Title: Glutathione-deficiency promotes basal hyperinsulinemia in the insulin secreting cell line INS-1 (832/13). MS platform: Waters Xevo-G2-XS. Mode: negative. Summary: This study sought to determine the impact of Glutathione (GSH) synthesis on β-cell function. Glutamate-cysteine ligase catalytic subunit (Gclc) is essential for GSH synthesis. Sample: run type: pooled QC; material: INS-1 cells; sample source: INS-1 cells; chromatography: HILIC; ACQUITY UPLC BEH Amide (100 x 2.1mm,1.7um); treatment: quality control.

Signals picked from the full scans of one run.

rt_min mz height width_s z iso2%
0.71 713.441 5.2e4 2 1 -
0.71 753.472 3.9e4 2 1 -
0.71 277.179 3.3e4 2 - -
0.71 737.436 2.0e4 2 - -
0.71 727.455 1.9e4 2 1 -
0.71 886.607 1.7e4 3 - -
0.71 491.276 1.2e4 2 - -
0.71 513.270 6.2e3 2 - -
0.72 256.233 5.2e4 2 - -
0.72 689.439 2.9e4 2 1 -
0.72 343.157 2.1e4 2 - -
0.72 171.137 9.5e4 1 - -
0.72 691.453 9.1e4 2 1 -
0.72 391.224 7.5e4 1 - -
0.72 295.227 6.7e4 2 1 -
0.72 417.240 5.1e4 1 - -
0.72 415.221 3.4e4 1 - -
0.72 705.467 2.8e4 3 1 -
0.72 379.216 2.7e4 3 - -
0.72 661.519 2.6e4 3 - -
0.72 675.533 2.2e4 2 1 -
0.72 369.300 1.8e4 3 - -
0.72 351.183 1.7e4 1 - -
0.72 463.225 1.7e4 2 - -
0.72 367.144 1.6e4 2 - -
0.72 185.153 1.5e4 1 - -
0.72 337.196 1.4e4 2 - -
0.73 433.330 9.2e4 2 1 -
0.73 543.282 8.9e4 1 - -
0.73 305.185 7.1e4 2 - -
0.73 341.161 6.2e4 2 - -
0.73 497.164 5.3e4 2 - -
0.73 549.327 3.5e4 1 - -
0.73 402.300 3.0e4 2 - -
0.73 310.170 2.9e4 2 - -
0.73 319.225 1.8e4 1 - -
0.73 235.168 1.3e4 2 - -
0.73 485.346 1.1e4 2 - -
0.73 397.334 1.1e4 3 - -
0.73 509.453 8.3e3 2 - -
0.73 555.277 9.3e4 3 - -
0.73 571.450 6.7e4 2 1 -
0.73 255.088 6.3e4 4 - -
0.73 482.293 5.8e4 1 - -
0.73 569.433 5.5e4 2 - -
0.73 313.238 3.3e4 2 1 -
0.73 1002.714 3.3e4 1 - -
0.73 192.114 3.1e4 1 - -
0.73 393.236 3.0e4 2 - -
0.73 406.258 3.0e4 1 - -
0.73 272.228 2.9e4 2 - -
0.73 407.258 2.8e4 2 - -
0.73 243.195 2.6e4 2 - -
0.73 384.311 2.4e4 1 - -
0.73 543.417 2.4e4 1 - -
0.73 338.268 2.3e4 1 - -
0.73 177.091 2.3e4 2 - -
0.73 425.361 2.3e4 3 - -
0.73 262.094 2.2e4 3 - -
0.73 453.397 2.2e4 1 - -
0.73 448.294 1.7e4 1 - -
0.73 205.123 1.7e4 2 - -
0.73 187.132 1.5e4 1 - -
0.73 481.424 1.5e4 2 - -
0.73 207.139 1.4e4 3 - -
0.73 359.162 1.2e4 1 - -
0.74 922.656 7.6e4 1 - -
0.74 241.070 6.6e4 2 - -
0.74 315.253 5.7e4 2 - -
0.74 342.264 4.9e4 1 - -
0.74 898.648 3.7e4 2 1 -
0.74 862.564 3.4e4 2 1 -
0.74 906.620 3.0e4 3 1 -
0.74 920.642 2.6e4 3 1 -
0.74 180.065 2.5e4 3 - -
0.74 946.666 2.4e4 2 - -
0.74 439.378 2.3e4 2 - -
0.74 370.292 2.1e4 2 - -
0.74 914.681 1.9e4 2 - -
0.74 411.344 1.8e4 3 - -
0.74 437.298 1.3e4 2 - -
0.74 511.424 1.2e4 2 - -
0.74 638.858 1.1e4 1 2 -
0.74 445.273 1.1e4 4 - -
0.74 375.032 1.0e4 3 - -
0.74 707.473 1.0e4 3 - -
0.74 894.622 8.5e4 4 - -
0.74 780.553 8.5e4 3 - -
0.74 839.560 7.7e4 2 - -
0.74 327.230 4.1e4 2 - -
0.74 896.635 3.8e4 3 - -
0.74 904.608 3.7e4 5 - -
0.74 462.296 3.6e4 2 - -
0.74 694.476 2.5e4 3 - -
0.74 669.455 2.3e4 4 - -
0.74 749.028 2.3e4 1 - -
0.74 888.577 2.3e4 3 1 -
0.74 709.482 2.0e4 3 - -
0.74 837.549 1.9e4 3 - -
0.74 478.294 1.3e4 3 - -
0.74 444.286 1.3e4 2 - -
0.74 301.014 9.3e3 2 - -
0.75 722.785 9.0e4 2 - -
0.75 303.232 5.3e4 3 1 -
0.75 695.467 3.9e4 4 - -
0.75 872.634 3.9e4 3 - -
0.75 696.484 3.3e4 3 - -
0.75 782.562 2.7e4 3 - -
0.75 436.281 2.4e4 2 - -
0.75 480.307 1.3e4 3 - -
0.75 723.004 9.1e3 1 - -
0.75 766.820 8.8e4 3 - -
0.75 874.653 8.8e4 6 1 -
0.75 756.553 6.6e4 3 - -
0.75 728.523 6.4e4 3 1 -
0.75 697.482 5.7e4 3 - -
0.75 698.494 5.1e4 3 - -
0.75 708.494 2.3e4 2 - -
0.75 727.520 2.3e4 3 - -
0.75 765.027 2.3e4 2 - -
0.75 763.012 2.1e4 1 - -
0.75 253.217 1.5e4 8 - -
0.75 684.465 1.0e4 3 - -
0.76 712.491 9.5e4 4 1 -
0.76 730.539 9.2e4 4 1 -
0.76 790.832 8.4e4 2 - -
0.76 700.498 6.1e4 3 1 -
0.76 699.496 5.9e4 4 - -
0.76 710.478 5.0e4 3 1 -
0.76 738.784 2.8e4 2 - -
0.76 643.437 1.4e4 4 - -
0.76 670.458 1.4e4 3 - -
0.76 685.478 1.3e4 3 - -
0.76 659.465 9.4e3 3 - -
0.76 658.455 5.5e3 3 - -
0.76 671.466 7.5e4 3 1 -
0.76 686.478 5.4e4 3 - -
0.76 702.507 4.9e4 4 1 -
0.76 645.449 3.0e4 4 1 -
0.76 643.429 1.5e4 3 - -
0.76 657.449 7.8e3 2 - -
0.77 690.505 5.8e4 5 1 -
0.77 716.791 1.5e4 4 - -
0.77 617.416 6.5e3 3 - -
0.77 676.491 5.6e3 5 - -
0.77 660.461 1.2e4 3 1 -
0.78 662.476 1.5e4 20 - -
0.78 836.567 1.3e4 5 - -
0.78 986.788 8.3e3 4 - -
0.78 265.146 6.8e3 3 - -
0.79 1012.798 6.4e3 10 1 -
0.79 241.216 6.1e3 17 - -
0.80 129.091 1.5e4 7 - -
0.80 248.970 1.1e4 3 - -
0.80 1040.825 7.6e3 7 1 -
0.80 506.323 5.6e3 13 - -
0.81 986.776 7.7e3 8 1 -
0.81 1036.798 6.7e3 26 - -
0.82 1014.812 7.6e3 10 - -
0.82 1064.821 7.4e3 5 1 -
0.83 143.228 3.7e4 2 - -
0.83 309.204 2.1e4 3 1 -
0.83 930.715 5.5e3 5 - -
0.83 865.503 5.6e4 2 - -
0.83 158.059 1.0e4 7 - -
0.83 1064.827 7.6e3 20 1 -
0.83 249.112 6.0e3 8 - -
0.84 265.146 9.3e3 2 - -
0.84 171.137 3.2e4 3 1 -
0.84 1062.811 7.5e3 21 1 -
0.85 843.524 3.7e4 3 - -
0.85 312.171 7.9e3 85 - -
0.85 340.200 7.1e3 4 - -
0.85 337.236 6.4e3 8 - -
0.85 268.095 5.5e3 8 - -
0.86 661.517 5.8e3 5 - -
0.88 311.167 4.3e4 83 - -
0.88 232.925 8.5e3 8 - -
0.88 808.575 8.4e3 3 - -
0.88 181.994 8.3e3 10 - -
0.89 248.973 1.4e4 8 - -
0.89 148.038 2.9e4 53 - -
0.89 323.219 9.6e3 9 1 -
0.89 964.703 8.2e3 3 1 -
0.89 938.690 8.1e3 2 1 43
0.89 269.249 6.8e3 7 - -
0.89 914.687 5.8e3 8 1 -
0.89 239.125 5.7e3 4 - -
0.89 966.715 5.7e3 3 1 -
0.90 808.579 8.6e3 15 - -
0.90 229.038 1.4e4 15 1 -
0.90 327.182 5.9e3 14 - -
0.90 863.564 5.7e3 11 - -
0.91 796.526 4.2e4 3 - -
0.91 836.562 8.2e3 8 - -
0.91 782.552 7.8e3 2 - -
0.91 295.264 1.1e4 15 1 -
0.93 273.063 8.4e3 8 - -
0.93 769.520 4.2e4 3 - -
0.93 204.122 1.5e4 8 - -
